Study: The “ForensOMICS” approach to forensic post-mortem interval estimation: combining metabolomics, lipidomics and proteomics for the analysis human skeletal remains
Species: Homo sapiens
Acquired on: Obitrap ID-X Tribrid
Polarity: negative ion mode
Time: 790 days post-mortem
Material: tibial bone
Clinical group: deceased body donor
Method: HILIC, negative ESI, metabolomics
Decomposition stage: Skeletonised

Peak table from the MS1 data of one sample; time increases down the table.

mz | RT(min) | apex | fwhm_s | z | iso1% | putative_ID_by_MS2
577.445 | 6.58 | 5.6e5 | 6 | 1 | 37 |
773.578 | 6.58 | 3.3e5 | 8 | 1 | 45 | SM 36:2;O2, C41H81N2O6P [M+HCOO]-
623.451 | 6.63 | 2.0e5 | 5 | 1 | 42 |
544.448 | 6.75 | 1.8e6 | 6 | 1 | 35 |
571.467 | 6.75 | 1.3e6 | 6 | - | - |
668.454 | 6.75 | 7.5e5 | 6 | 1 | 48 |
698.583 | 6.75 | 1.2e5 | 6 | 1 | 46 |
554.477 | 6.76 | 3.4e6 | 6 | 1 | 36 | C33H64NO5-
622.464 | 6.76 | 2.3e5 | 6 | 1 | 44 |
708.612 | 6.76 | 2.0e5 | 6 | 1 | 41 |
744.561 | 6.81 | 3.0e5 | 5 | 1 | 47 | C41H78NO10-
616.513 | 6.81 | 1.6e5 | 6 | 1 | 44 |
509.456 | 6.81 | 1.3e5 | 5 | 1 | 38 |
749.578 | 6.82 | 1.4e6 | 6 | 1 | 46 | SM 34:0;O2, C39H81N2O6P [M+HCOO]-
817.566 | 6.82 | 2.1e5 | 6 | 1 | 51 | C41H83N2NaO10P-
535.471 | 6.85 | 5.3e5 | 6 | 1 | 41 | C34H63O4-
673.479 | 6.85 | 1.3e5 | 16 | - | - | PA 34:1, C37H71O8P [M-H]-
597.482 | 6.86 | 1.2e6 | 6 | 1 | 36 |
570.463 | 6.87 | 1.6e6 | 5 | - | - |
572.462 | 6.88 | 5.3e5 | 5 | 1 | 35 |
648.480 | 6.88 | 1.9e5 | 5 | 1 | 49 | C36H67NNaO7-
580.492 | 6.89 | 2.8e6 | 5 | 1 | 37 | C35H66NO5-
694.469 | 6.89 | 6.7e5 | 5 | 1 | 48 |
593.440 | 6.89 | 1.9e5 | 5 | 1 | 44 |
699.494 | 6.90 | 2.0e5 | 14 | 1 | 52 | PA 36:2, C39H73O8P [M-H]-
1025.249 | 6.93 | 6.9e5 | 5 | 1 | 84 |
639.445 | 6.93 | 2.2e5 | 5 | 1 | 34 |
1042.239 | 6.93 | 1.7e5 | 5 | 1 | 85 |
1015.220 | 6.93 | 1.5e5 | 5 | - | - |
1016.221 | 6.94 | 1.7e5 | 4 | 1 | 101 |
761.579 | 6.97 | 5.6e5 | 6 | 1 | 46 | SM 35:1;O2, C40H81N2O6P [M+HCOO]-
618.471 | 6.97 | 2.4e5 | 6 | 1 | 41 | C37H64NO6-
851.562 | 7.01 | 1.6e5 | 5 | 1 | 55 | PI 35:0, C44H85O13P [M-H]-
561.487 | 7.02 | 7.8e5 | 6 | 1 | 40 | C36H65O4-
607.492 | 7.03 | 1.7e5 | 6 | 1 | 33 | C37H67O6-
508.348 | 7.05 | 3.1e5 | 249 | - | - |
606.508 | 7.07 | 1.6e5 | 7 | 1 | 30 |
610.503 | 7.07 | 1.2e5 | 6 | - | - |
772.374 | 7.07 | 1.2e5 | 10 | 1 | 55 |
556.492 | 7.10 | 1.5e5 | 6 | 1 | 41 | C33H66NO5-
530.368 | 7.12 | 1.8e5 | 63 | 1 | 39 |
421.297 | 7.12 | 1.1e5 | 6 | - | - |
367.242 | 7.13 | 7.5e5 | 6 | 1 | 20 |
394.261 | 7.13 | 4.8e5 | 5 | 1 | 21 |
494.359 | 7.13 | 1.3e5 | 60 | - | - |
455.248 | 7.13 | 1.3e5 | 6 | 1 | 27 |
658.397 | 7.14 | 6.1e5 | 22 | 1 | 51 |
616.350 | 7.14 | 2.8e5 | 28 | 1 | 43 |
641.374 | 7.14 | 2.8e5 | 21 | - | - |
416.282 | 7.14 | 2.5e5 | 5 | 1 | 24 |
569.334 | 7.14 | 2.4e5 | 8 | 1 | 42 |
544.311 | 7.14 | 2.2e5 | 5 | 1 | 29 |
600.518 | 7.16 | 1.1e5 | 6 | - | - | C35H70NO6-
632.498 | 7.18 | 2.4e5 | 8 | 1 | 50 |
491.357 | 7.19 | 6.3e6 | 58 | 1 | 38 |
451.308 | 7.19 | 1.3e5 | 47 | - | - |
772.374 | 7.19 | 1.1e5 | 9 | - | - |
591.461 | 7.21 | 7.1e5 | 6 | 1 | 41 |
581.432 | 7.22 | 2.1e5 | 7 | 1 | 44 |
587.502 | 7.22 | 1.2e5 | 5 | 1 | 48 |
489.393 | 7.23 | 7.6e5 | 7 | 1 | 35 |
706.489 | 7.24 | 2.1e5 | 6 | 1 | 49 |
568.492 | 7.25 | 2.4e6 | 5 | 1 | 38 | C34H66NO5-
558.464 | 7.25 | 1.4e6 | 5 | 1 | 36 |
585.482 | 7.25 | 9.2e5 | 4 | 1 | 38 |
682.469 | 7.25 | 5.1e5 | 4 | 1 | 44 |
636.480 | 7.25 | 1.5e5 | 6 | 1 | 39 | C35H67NNaO7-
598.503 | 7.29 | 9.8e5 | 5 | 1 | 41 | C35H68NO6-
607.456 | 7.29 | 5.3e5 | 5 | 1 | 38 |
712.480 | 7.29 | 1.4e5 | 5 | 1 | 50 |
588.474 | 7.30 | 6.3e5 | 6 | 1 | 41 |
615.493 | 7.31 | 2.7e5 | 6 | 1 | 37 |
648.482 | 7.32 | 2.4e5 | 5 | 1 | 36 |
800.586 | 7.33 | 1.5e5 | 5 | 1 | 60 | C44H82NO11-
563.429 | 7.37 | 1.8e5 | 5 | 1 | 38 |
509.350 | 7.37 | 1.2e5 | 72 | - | - |
775.594 | 7.46 | 2.4e6 | 6 | 1 | 49 |
843.581 | 7.46 | 3.8e5 | 6 | 1 | 49 | C43H85N2NaO10P-
911.568 | 7.46 | 1.4e5 | 6 | 1 | 48 |
613.517 | 7.46 | 1.1e5 | 8 | 1 | 45 | C40H69O4-
509.375 | 7.50 | 3.0e5 | 5 | 1 | 36 |
519.403 | 7.51 | 5.4e5 | 5 | 1 | 37 |
473.398 | 7.51 | 2.6e5 | 5 | 1 | 34 |
559.344 | 7.52 | 2.6e5 | 32 | - | - |
830.588 | 7.52 | 1.7e5 | 5 | 1 | 49 | PC 36:2, C44H84NO8P [M+HCOO]-
801.610 | 7.55 | 2.4e5 | 6 | 1 | 45 | SM 38:2;O2, C43H85N2O6P [M+HCOO]-
776.957 | 7.57 | 1.7e5 | 5 | 2 | 72 |
1099.267 | 7.59 | 6.5e5 | 4 | 1 | 103 |
1091.237 | 7.59 | 2.1e5 | 5 | 1 | 69 |
1089.238 | 7.59 | 1.6e5 | 4 | 1 | 97 |
1116.257 | 7.59 | 1.6e5 | 4 | 1 | 96 |
716.521 | 7.62 | 1.8e5 | 6 | 1 | 38 |
580.493 | 7.69 | 1.3e5 | 4 | 1 | 34 |
616.428 | 7.70 | 2.0e5 | 8 | - | - |
650.866 | 7.70 | 1.2e5 | 60 | - | - |
618.427 | 7.71 | 1.9e5 | 7 | 1 | 41 |
621.519 | 7.72 | 6.1e5 | 7 | 1 | 48 |
536.502 | 7.72 | 3.5e5 | 6 | 1 | 36 |
648.486 | 7.72 | 1.9e5 | 6 | 1 | 38 |
748.574 | 7.72 | 1.4e5 | 6 | 1 | 67 |
582.508 | 7.72 | 4.5e7 | 6 | 1 | 39 | C35H68NO5-
572.480 | 7.72 | 1.2e7 | 7 | 1 | 37 |
599.498 | 7.72 | 5.2e6 | 7 | 1 | 36 |
696.485 | 7.72 | 3.1e6 | 7 | 1 | 55 |
650.495 | 7.72 | 2.0e6 | 6 | 1 | 40 |
1109.989 | 7.72 | 1.4e6 | 4 | 1 | 77 |
1120.018 | 7.72 | 6.3e5 | 4 | 1 | 86 |
676.515 | 7.72 | 2.3e5 | 10 | 1 | 48 | C38H71NNaO7-
694.491 | 7.72 | 1.4e5 | 7 | 1 | 48 |
634.471 | 7.72 | 1.3e5 | 5 | 1 | 48 |
595.485 | 7.73 | 1.7e5 | 7 | 1 | 54 |
712.466 | 7.74 | 1.4e5 | 5 | 1 | 66 |
644.545 | 7.76 | 1.6e5 | 5 | 1 | 39 | C37H74NO7-
777.610 | 7.77 | 2.8e5 | 6 | 1 | 42 | SM 36:0;O2, C41H85N2O6P [M+HCOO]-
598.495 | 7.82 | 9.5e5 | 6 | - | - |
625.514 | 7.82 | 4.5e5 | 5 | 1 | 41 |
608.524 | 7.83 | 1.6e6 | 6 | 1 | 33 | C37H70NO5-
722.501 | 7.83 | 2.7e5 | 5 | 1 | 56 |
731.439 | 7.83 | 2.4e5 | 32 | 1 | 46 |
648.368 | 7.83 | 1.1e5 | 79 | - | - |
642.376 | 7.84 | 1.2e5 | 34 | - | - |
631.489 | 7.86 | 5.2e5 | 6 | 1 | 45 |
599.478 | 7.86 | 1.3e5 | 3 | - | - |
563.502 | 7.87 | 5.6e6 | 5 | 1 | 40 | C36H67O4-
609.507 | 7.87 | 1.5e6 | 5 | 1 | 43 |
537.487 | 7.87 | 4.8e5 | 6 | 1 | 37 | C34H65O4-
1009.861 | 7.87 | 3.4e5 | 4 | 1 | 76 |
895.775 | 7.87 | 3.4e5 | 5 | 1 | 68 |
699.477 | 7.87 | 3.3e5 | 6 | 1 | 44 |
693.460 | 7.87 | 2.6e5 | 6 | 1 | 47 |
583.491 | 7.87 | 1.6e5 | 3 | 1 | 29 |
1128.014 | 7.87 | 1.6e5 | 4 | 1 | 81 |
829.434 | 7.87 | 1.5e5 | 6 | 1 | 48 |
862.638 | 7.87 | 1.3e5 | 4 | 1 | 70 |
967.814 | 7.87 | 1.3e5 | 4 | 1 | 81 |
761.447 | 7.88 | 1.4e5 | 6 | 1 | 73 |
545.455 | 7.89 | 2.3e5 | 5 | 1 | 44 |
604.456 | 7.93 | 2.1e5 | 6 | 1 | 44 |
356.279 | 7.93 | 1.8e5 | 6 | 1 | 21 |
586.495 | 8.01 | 1.4e5 | 5 | 1 | 57 |
564.506 | 8.02 | 5.4e5 | 6 | 1 | 25 |
609.507 | 8.02 | 4.8e5 | 6 | 1 | 51 | C37H69O6-
607.456 | 8.02 | 3.4e5 | 5 | - | - |
596.524 | 8.02 | 2.8e5 | 5 | 1 | 41 |
597.427 | 8.02 | 1.4e5 | 6 | 1 | 37 |
624.447 | 8.02 | 1.1e5 | 4 | 1 | 42 |
584.524 | 8.03 | 3.0e6 | 5 | 1 | 40 |
601.514 | 8.03 | 7.3e5 | 5 | 1 | 37 |
698.501 | 8.03 | 3.9e5 | 5 | 1 | 49 |
652.511 | 8.03 | 1.9e5 | 5 | 1 | 48 |
574.495 | 8.04 | 1.7e6 | 5 | 1 | 37 |
591.461 | 8.07 | 3.1e5 | 5 | 1 | 36 |
608.454 | 8.07 | 2.3e5 | 7 | 1 | 37 |
581.432 | 8.07 | 5.5e5 | 5 | 1 | 33 |
705.438 | 8.07 | 1.7e5 | 5 | 1 | 69 |
628.550 | 8.07 | 1.5e5 | 5 | - | - | C37H74NO6-
589.518 | 8.11 | 3.1e5 | 9 | 1 | 43 |
1165.256 | 8.13 | 2.0e5 | 4 | 1 | 75 |
1173.286 | 8.14 | 4.7e5 | 5 | 1 | 102 |
1163.257 | 8.14 | 1.5e5 | 5 | 1 | 93 |
1191.276 | 8.14 | 1.3e5 | 5 | 1 | 88 |
596.524 | 8.15 | 1.5e6 | 5 | 1 | 41 | C36H70NO5-
586.495 | 8.15 | 9.6e5 | 5 | 1 | 40 |
710.501 | 8.15 | 2.1e5 | 5 | 1 | 55 |
613.513 | 8.16 | 4.6e5 | 5 | 1 | 39 |
584.524 | 8.20 | 3.9e5 | 5 | 1 | 35 |
574.495 | 8.20 | 2.2e5 | 5 | 1 | 40 |
601.514 | 8.22 | 1.2e5 | 6 | 1 | 37 |
563.339 | 8.23 | 1.8e5 | 5 | 1 | 58 |
599.316 | 8.23 | 1.3e5 | 5 | 1 | 43 |
394.261 | 8.25 | 1.5e5 | 91 | - | - |
482.331 | 8.25 | 1.3e5 | 89 | - | - |
803.625 | 8.30 | 1.1e6 | 5 | 1 | 48 | SM 38:1;O2, C43H87N2O6P [M+HCOO]-
871.612 | 8.30 | 1.8e5 | 6 | 1 | 54 | C45H89N2NaO10P-
473.398 | 8.31 | 1.4e6 | 5 | 1 | 34 | C31H53O3-
855.656 | 8.34 | 1.4e6 | 6 | 1 | 52 | SM 42:3;O2, C47H91N2O6P [M+HCOO]-
923.643 | 8.34 | 2.5e5 | 6 | 1 | 72 |
829.641 | 8.38 | 9.3e5 | 6 | 1 | 51 | SM 40:2;O2, C45H89N2O6P [M+HCOO]-
897.628 | 8.39 | 1.8e5 | 6 | 1 | 48 |
483.326 | 8.43 | 1.5e5 | 111 | - | - |
598.539 | 8.44 | 1.3e5 | 5 | 1 | 46 |
745.587 | 8.50 | 1.4e5 | 13 | 1 | 23 |
743.581 | 8.51 | 9.0e5 | 13 | - | - |
481.329 | 8.51 | 4.1e5 | 111 | - | - |
730.437 | 8.51 | 3.9e5 | 79 | - | - |
559.344 | 8.51 | 2.8e5 | 66 | 1 | 39 |
733.552 | 8.51 | 1.6e5 | 12 | 1 | 59 |
800.623 | 8.54 | 1.3e5 | 5 | 1 | 45 | C45H86NO10-
674.462 | 8.55 | 2.0e5 | 5 | 1 | 53 |
610.539 | 8.56 | 6.5e6 | 5 | 1 | 44 | C37H72NO5-
600.511 | 8.56 | 3.5e6 | 5 | 1 | 40 |
627.529 | 8.56 | 1.4e6 | 6 | 1 | 41 |
724.516 | 8.56 | 7.0e5 | 5 | 1 | 55 |
678.526 | 8.56 | 4.2e5 | 5 | 1 | 47 | C38H73NNaO7-
649.550 | 8.56 | 1.7e5 | 5 | 1 | 42 |
858.620 | 8.58 | 2.1e5 | 6 | 1 | 51 | PC 38:2, C46H88NO8P [M+HCOO]-
672.576 | 8.58 | 1.5e5 | 5 | 1 | 46 | C39H78NO7-
744.584 | 8.62 | 4.8e5 | 13 | - | - |
843.656 | 8.63 | 3.5e5 | 5 | 1 | 52 | SM 41:2;O2, C46H91N2O6P [M+HCOO]-
652.542 | 8.64 | 1.2e5 | 9 | - | - |
626.526 | 8.65 | 4.2e5 | 5 | - | - |
653.545 | 8.65 | 2.0e5 | 7 | 1 | 44 |
662.570 | 8.65 | 1.5e5 | 10 | 1 | 45 |
636.555 | 8.66 | 6.0e5 | 5 | 1 | 43 | C39H74NO5-
632.487 | 8.68 | 3.0e5 | 5 | 1 | 44 |
356.279 | 8.68 | 2.1e5 | 5 | 1 | 24 |
817.641 | 8.69 | 3.8e5 | 6 | 1 | 54 | SM 39:1;O2, C44H89N2O6P [M+HCOO]-
688.586 | 8.70 | 1.2e5 | 9 | - | - |
716.602 | 8.72 | 4.7e5 | 5 | 1 | 44 |
706.573 | 8.72 | 3.5e5 | 5 | 1 | 42 |
591.533 | 8.73 | 5.1e5 | 5 | 1 | 41 | C38H71O4-
637.538 | 8.73 | 1.4e5 | 5 | 1 | 48 |
699.612 | 8.75 | 1.3e5 | 5 | 1 | 47 |
362.939 | 8.75 | 1.2e5 | 363 | - | - |
708.612 | 8.79 | 2.3e5 | 5 | 1 | 42 |
624.555 | 8.79 | 1.4e5 | 5 | 1 | 48 | C38H74NO5-
698.584 | 8.80 | 1.4e5 | 6 | 1 | 61 |
612.555 | 8.81 | 6.1e5 | 5 | 1 | 44 |
602.526 | 8.81 | 4.0e5 | 5 | 1 | 38 |
629.545 | 8.82 | 1.8e5 | 5 | 1 | 38 |
743.581 | 8.84 | 1.8e5 | 6 | 1 | 45 |
1016.721 | 8.85 | 7.4e5 | 5 | 1 | 59 | C55H102NO15-
1084.708 | 8.85 | 1.9e5 | 5 | 1 | 61 |
682.596 | 8.85 | 1.2e5 | 6 | 1 | 57 |
609.555 | 8.85 | 1.1e5 | 5 | 1 | 36 |
1058.692 | 8.90 | 1.3e5 | 5 | 1 | 60 |
990.706 | 8.91 | 5.6e5 | 5 | 1 | 59 |
614.526 | 8.93 | 1.8e5 | 5 | 1 | 44 |
624.555 | 8.94 | 3.2e5 | 5 | 1 | 41 |
857.672 | 8.97 | 5.2e6 | 5 | 1 | 53 | C48H94N2O8P-
925.659 | 8.97 | 9.0e5 | 5 | 1 | 55 |
993.646 | 8.97 | 3.3e5 | 5 | 1 | 54 |
847.643 | 8.97 | 1.7e5 | 5 | 1 | 64 |
987.629 | 8.97 | 1.5e5 | 6 | 1 | 61 |
1061.633 | 8.97 | 1.4e5 | 5 | 1 | 50 |
676.586 | 8.97 | 1.1e5 | 9 | 1 | 49 |
863.767 | 8.98 | 4.2e5 | 5 | 1 | 56 |
683.421 | 8.98 | 2.8e5 | 104 | - | - |
772.483 | 8.99 | 3.9e5 | 94 | 1 | 60 |
761.570 | 8.99 | 1.5e5 | 5 | 1 | 48 |
961.613 | 9.01 | 1.4e5 | 5 | 1 | 48 |
831.657 | 9.02 | 3.6e6 | 5 | 1 | 53 |
899.643 | 9.02 | 6.7e5 | 5 | 1 | 50 |
743.581 | 9.02 | 4.8e5 | 8 | 1 | 49 |
821.628 | 9.02 | 1.5e5 | 5 | 1 | 37 |
967.630 | 9.03 | 2.3e5 | 5 | 1 | 61 |
684.423 | 9.03 | 1.7e5 | 92 | - | - |
720.589 | 9.07 | 2.9e5 | 5 | 1 | 43 |
730.618 | 9.08 | 4.3e5 | 5 | 1 | 47 |
854.669 | 9.17 | 5.1e5 | 5 | 1 | 57 | C49H92NO10-
844.639 | 9.18 | 2.1e5 | 5 | 1 | 58 |
860.689 | 9.20 | 1.6e5 | 6 | - | - |
818.625 | 9.21 | 2.1e5 | 5 | 1 | 64 |
1004.721 | 9.21 | 1.3e5 | 5 | 1 | 64 |
828.654 | 9.22 | 6.9e5 | 5 | 1 | 52 |
896.642 | 9.23 | 1.3e5 | 6 | 1 | 58 |
833.671 | 9.25 | 2.0e5 | 5 | 1 | 52 | SM 40:0;O2, C45H93N2O6P [M+HCOO]-
690.577 | 9.26 | 4.1e5 | 2 | - | - | C40H81NO5 [M+Cl]-
700.607 | 9.27 | 1.2e6 | 6 | 1 | 44 | C40H81NO5 [M+HCOO]-
655.561 | 9.27 | 9.8e5 | 9 | - | - |
692.577 | 9.27 | 2.2e5 | 5 | 1 | 49 |
717.597 | 9.27 | 1.6e5 | 5 | 1 | 48 |
638.571 | 9.29 | 3.4e6 | 5 | 1 | 42 |
628.542 | 9.29 | 1.8e6 | 6 | 1 | 44 |
706.558 | 9.29 | 2.3e5 | 5 | 1 | 43 |
768.594 | 9.29 | 1.5e5 | 5 | 1 | 43 |
804.579 | 9.30 | 3.1e5 | 6 | 1 | 66 |
752.548 | 9.30 | 2.7e5 | 6 | - | - |
690.602 | 9.31 | 4.1e6 | 6 | 1 | 47 |
680.573 | 9.31 | 2.3e6 | 6 | 1 | 57 |
707.592 | 9.31 | 7.6e5 | 6 | 1 | 45 |
758.589 | 9.31 | 2.7e5 | 6 | 1 | 46 |
913.659 | 9.33 | 2.2e5 | 5 | 1 | 59 | C48H95N2NaO10P-
664.586 | 9.34 | 2.9e6 | 5 | 1 | 47 | C41H78NO5-
654.557 | 9.34 | 1.7e6 | 5 | - | - |
845.672 | 9.34 | 1.2e6 | 6 | 1 | 53 | SM 41:1;O2, C46H93N2O6P [M+HCOO]-
656.559 | 9.34 | 5.9e5 | 10 | 1 | 45 |
732.574 | 9.35 | 1.8e5 | 6 | 1 | 64 | C42H79NNaO7-
778.562 | 9.36 | 2.0e5 | 5 | 1 | 73 |
761.623 | 9.39 | 4.1e5 | 5 | 1 | 45 |
858.610 | 9.39 | 1.4e5 | 4 | 1 | 67 |
727.643 | 9.39 | 1.3e5 | 4 | 1 | 51 |
744.633 | 9.40 | 5.3e6 | 5 | 1 | 49 | C43H86NO8-
734.605 | 9.40 | 3.5e6 | 4 | 1 | 46 |
698.627 | 9.40 | 8.2e5 | 5 | 1 | 49 |
812.620 | 9.40 | 6.8e5 | 5 | 1 | 46 | C44H87NNaO10-
783.644 | 9.40 | 1.1e5 | 4 | 1 | 51 |
880.607 | 9.41 | 1.7e5 | 5 | 1 | 48 |
527.445 | 9.45 | 1.9e7 | 6 | 1 | 38 | C35H59O3-
1018.737 | 9.50 | 1.0e6 | 5 | 1 | 64 | C55H104NO15-
710.628 | 9.50 | 5.4e5 | 6 | 1 | 45 |
700.599 | 9.50 | 3.2e5 | 5 | 1 | 62 |
640.586 | 9.50 | 2.9e5 | 5 | 1 | 38 | C39H78NO5-
630.557 | 9.50 | 1.4e5 | 5 | 1 | 52 |
1086.725 | 9.51 | 2.1e5 | 5 | 1 | 83 | C56H105NNaO17-
1008.708 | 9.51 | 1.4e5 | 5 | 1 | 66 |
842.669 | 9.53 | 3.3e5 | 5 | 1 | 45 | C48H92NO10-
684.612 | 9.54 | 4.4e5 | 5 | 1 | 48 | C41H82NO6-
674.583 | 9.54 | 2.8e5 | 5 | 1 | 45 |
678.602 | 9.55 | 1.3e6 | 5 | 1 | 45 | C42H80NO5-
695.592 | 9.55 | 2.9e5 | 5 | 1 | 46 |
792.578 | 9.55 | 1.2e5 | 4 | 1 | 51 |
668.573 | 9.56 | 8.2e5 | 5 | 1 | 55 |
714.623 | 9.59 | 6.4e5 | 5 | 1 | 45 | C41H83NO5 [M+HCOO]-
704.594 | 9.59 | 4.3e5 | 5 | 1 | 47 |
716.594 | 9.59 | 3.1e5 | 5 | 1 | 41 |
682.593 | 9.59 | 1.3e5 | 7 | 1 | 55 |
726.623 | 9.60 | 4.3e5 | 5 | 1 | 52 | C42H83NO5 [M+HCOO]-
652.586 | 9.61 | 1.3e6 | 5 | 1 | 43 |
642.557 | 9.61 | 7.9e5 | 5 | 1 | 41 |
691.534 | 9.63 | 4.8e5 | 130 | - | - |
859.688 | 9.65 | 5.3e6 | 5 | 1 | 55 | SM 42:1;O2, C47H95N2O6P [M+HCOO]-
927.675 | 9.65 | 1.0e6 | 5 | 1 | 56 | C49H97N2NaO10P-
995.661 | 9.65 | 3.4e5 | 5 | 1 | 56 |
849.659 | 9.65 | 2.2e5 | 6 | 1 | 60 |
989.645 | 9.65 | 2.0e5 | 6 | 1 | 56 |
730.525 | 9.65 | 1.8e5 | 4 | 1 | 43 |
917.646 | 9.65 | 1.4e5 | 5 | 1 | 49 |
1057.632 | 9.65 | 1.2e5 | 6 | 1 | 79 |
799.663 | 9.65 | 1.1e5 | 5 | 1 | 52 |
1063.649 | 9.66 | 1.3e5 | 6 | 1 | 68 |
771.636 | 9.70 | 1.3e5 | 5 | 1 | 42 |
758.649 | 9.71 | 4.6e5 | 5 | 1 | 54 |
748.620 | 9.71 | 3.8e5 | 5 | 1 | 48 |
369.239 | 9.77 | 2.1e5 | 111 | - | - |
796.594 | 9.77 | 1.9e5 | 32 | - | - |
856.685 | 9.81 | 7.7e5 | 5 | 1 | 55 | C49H94NO10-
846.656 | 9.81 | 2.5e5 | 4 | 1 | 60 |
924.672 | 9.82 | 1.4e5 | 5 | 1 | 64 | C50H95NNaO12-
682.589 | 9.84 | 8.6e6 | 5 | 1 | 48 |
709.607 | 9.84 | 2.3e6 | 6 | 1 | 49 |
646.610 | 9.84 | 1.9e5 | 4 | 1 | 44 |
726.538 | 9.84 | 1.8e5 | 5 | 1 | 47 |
698.627 | 9.84 | 1.8e5 | 5 | 1 | 50 |
786.626 | 9.84 | 1.7e5 | 5 | 1 | 64 |
758.594 | 9.84 | 1.4e5 | 6 | 1 | 52 |
828.591 | 9.84 | 1.3e5 | 5 | 1 | 59 |
861.702 | 9.84 | 1.3e5 | 6 | 1 | 47 | SM 42:0;O2, C47H97N2O6P [M+HCOO]-
692.617 | 9.85 | 2.3e7 | 5 | 1 | 48 | C43H82NO5-
760.605 | 9.85 | 1.4e6 | 5 | 1 | 49 |
806.594 | 9.85 | 7.9e5 | 5 | 1 | 59 |
731.628 | 9.85 | 3.0e5 | 5 | 1 | 67 |
676.623 | 9.85 | 1.5e5 | 6 | 1 | 63 |
750.576 | 9.85 | 1.2e5 | 4 | 1 | 50 |
822.574 | 9.86 | 1.4e5 | 5 | 1 | 50 |
728.639 | 9.89 | 4.4e6 | 5 | 1 | 51 |
718.610 | 9.89 | 2.0e6 | 5 | 1 | 45 | C42H85NO5 [M+Cl]-
796.626 | 9.89 | 5.6e5 | 5 | 1 | 51 |
745.629 | 9.89 | 3.0e5 | 5 | 1 | 50 |
682.629 | 9.89 | 2.3e5 | 5 | 1 | 50 |
650.607 | 9.89 | 2.2e5 | 6 | 1 | 46 |
620.594 | 9.89 | 1.4e5 | 5 | 1 | 28 |
842.615 | 9.89 | 1.3e5 | 5 | 1 | 60 |
666.602 | 9.90 | 1.7e7 | 5 | 1 | 44 | C41H80NO5-
734.589 | 9.90 | 9.3e5 | 5 | 1 | 51 |
780.578 | 9.90 | 6.3e5 | 5 | 1 | 57 |
705.612 | 9.90 | 2.1e5 | 5 | 1 | 49 |
864.612 | 9.90 | 1.3e5 | 5 | - | - |
700.522 | 9.90 | 1.2e5 | 6 | 1 | 56 |
656.574 | 9.91 | 5.8e6 | 6 | 1 | 43 |
732.579 | 9.91 | 1.2e5 | 5 | - | - |
873.703 | 9.92 | 1.2e5 | 7 | 1 | 57 |
755.460 | 9.94 | 1.4e5 | 63 | 1 | 54 |
726.659 | 9.97 | 1.1e5 | 4 | 1 | 42 |
772.664 | 9.98 | 5.4e5 | 5 | 1 | 49 |
762.636 | 9.98 | 3.9e5 | 5 | 1 | 52 |
706.633 | 10.03 | 7.2e5 | 5 | 1 | 46 |
696.604 | 10.03 | 4.8e5 | 5 | - | - |
723.623 | 10.03 | 1.5e5 | 6 | 1 | 47 |
684.603 | 10.06 | 3.9e5 | 5 | - | - |
695.636 | 10.06 | 3.0e5 | 5 | 1 | 29 |
685.607 | 10.09 | 2.8e5 | 7 | - | - |
668.618 | 10.10 | 6.8e5 | 5 | 1 | 44 | C41H82NO5-
658.589 | 10.10 | 4.4e5 | 5 | 1 | 50 |
712.643 | 10.12 | 2.0e6 | 5 | 1 | 48 | C42H85NO4 [M+HCOO]-
729.634 | 10.12 | 3.2e5 | 5 | 1 | 49 |
702.615 | 10.13 | 1.3e6 | 4 | 1 | 48 |
780.630 | 10.13 | 2.0e5 | 5 | 1 | 53 | C44H87NNaO8-
732.625 | 10.15 | 3.0e5 | 5 | 1 | 50 | C43H87NO5 [M+Cl]-
742.654 | 10.16 | 4.2e5 | 5 | 1 | 45 | C44H88NO7-
710.628 | 10.17 | 3.4e5 | 5 | 1 | 50 | C43H84NO6-
700.599 | 10.17 | 2.6e5 | 5 | 1 | 41 |
680.617 | 10.18 | 6.7e6 | 5 | 1 | 47 | C42H82NO5-
670.589 | 10.18 | 4.1e6 | 5 | 1 | 46 |
697.607 | 10.18 | 1.2e6 | 5 | 1 | 45 |
748.604 | 10.18 | 4.8e5 | 5 | 1 | 42 | C43H83NNaO7-
794.594 | 10.18 | 4.1e5 | 5 | - | - |
719.628 | 10.18 | 1.2e5 | 5 | 1 | 58 |
483.326 | 10.28 | 1.2e5 | 31 | - | - |
863.731 | 10.36 | 2.4e5 | 6 | 1 | 55 |
817.726 | 10.37 | 4.5e5 | 6 | 1 | 58 |
682.633 | 10.37 | 1.5e5 | 5 | 1 | 44 |
791.710 | 10.37 | 1.2e5 | 5 | 1 | 47 |
710.620 | 10.39 | 4.6e5 | 4 | - | - |
737.639 | 10.39 | 1.1e5 | 5 | 1 | 47 |
720.649 | 10.39 | 6.5e5 | 5 | 1 | 46 | C45H86NO5-
726.659 | 10.39 | 1.4e5 | 5 | 1 | 48 | C44H88NO6-
746.641 | 10.41 | 4.2e5 | 4 | 1 | 44 |
756.670 | 10.41 | 6.8e5 | 4 | 1 | 46 | C45H90NO7-
843.741 | 10.41 | 3.5e5 | 11 | 1 | 61 |
